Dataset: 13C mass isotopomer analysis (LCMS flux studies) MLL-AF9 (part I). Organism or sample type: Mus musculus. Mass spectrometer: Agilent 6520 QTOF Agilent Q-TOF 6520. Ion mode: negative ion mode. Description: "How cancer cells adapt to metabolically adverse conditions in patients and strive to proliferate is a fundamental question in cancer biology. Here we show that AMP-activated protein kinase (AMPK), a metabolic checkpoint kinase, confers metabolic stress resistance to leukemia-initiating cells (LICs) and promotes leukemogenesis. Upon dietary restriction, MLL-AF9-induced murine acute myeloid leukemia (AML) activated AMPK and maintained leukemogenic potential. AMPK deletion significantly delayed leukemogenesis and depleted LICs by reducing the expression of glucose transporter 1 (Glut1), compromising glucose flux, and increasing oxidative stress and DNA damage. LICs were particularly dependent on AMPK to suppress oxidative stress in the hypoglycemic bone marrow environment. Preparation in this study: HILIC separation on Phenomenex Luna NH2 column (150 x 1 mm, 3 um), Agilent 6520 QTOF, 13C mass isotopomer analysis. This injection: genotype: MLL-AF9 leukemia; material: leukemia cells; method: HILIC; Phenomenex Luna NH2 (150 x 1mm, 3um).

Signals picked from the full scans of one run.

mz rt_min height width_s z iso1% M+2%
996.010 1.02 1.3e4 4 - - -
996.013 1.34 1.6e4 4 1 20 -
629.491 1.42 7.8e3 47 1 43 -
750.543 1.49 2.8e4 39 1 48 -
700.527 1.49 2.5e4 45 - - -
449.172 1.51 1.6e4 5 1 29 41
671.267 1.51 6.6e3 5 - - -
421.143 1.52 6.9e3 5 - - -
407.254 1.52 6.4e3 5 1 22 -
473.217 1.52 6.0e3 6 - - -
345.088 1.59 1.0e4 10 1 18 42
388.130 1.59 6.1e3 9 - - -
274.051 1.59 5.9e3 9 - - -
247.040 1.61 1.9e4 10 1 15 45
144.868 1.62 5.8e3 13 - - -
232.924 1.64 2.5e4 9 - - -
258.920 1.64 1.6e4 9 - - -
172.957 1.64 1.5e4 9 - - -
208.933 1.64 1.5e4 9 1 11 42
616.234 1.64 1.1e4 15 1 29 35
286.911 1.64 9.4e3 9 - - -
154.946 1.64 8.8e3 9 - - -
312.907 1.64 6.0e3 9 1 26 42
217.002 1.66 1.4e4 13 1 9 -
634.245 1.66 8.7e3 10 1 32 44
539.251 1.71 2.3e4 6 1 34 13
497.251 1.74 7.1e3 10 1 41 48
437.290 1.84 6.2e3 14 1 33 73
445.186 1.86 5.5e4 16 1 28 -
449.172 1.86 4.5e4 20 1 28 39
671.266 1.86 3.8e4 14 1 36 40
695.311 1.86 2.8e4 13 1 39 12
409.266 1.86 1.9e4 23 1 24 31
433.315 1.86 1.4e4 15 1 30 -
239.059 1.86 7.7e3 24 - - -
389.290 1.87 4.9e5 17 1 22 5
473.217 1.87 6.7e4 16 1 30 -
421.142 1.87 3.8e4 25 1 25 38
255.232 1.87 3.2e4 16 1 19 -
431.303 1.87 2.7e4 14 1 27 -
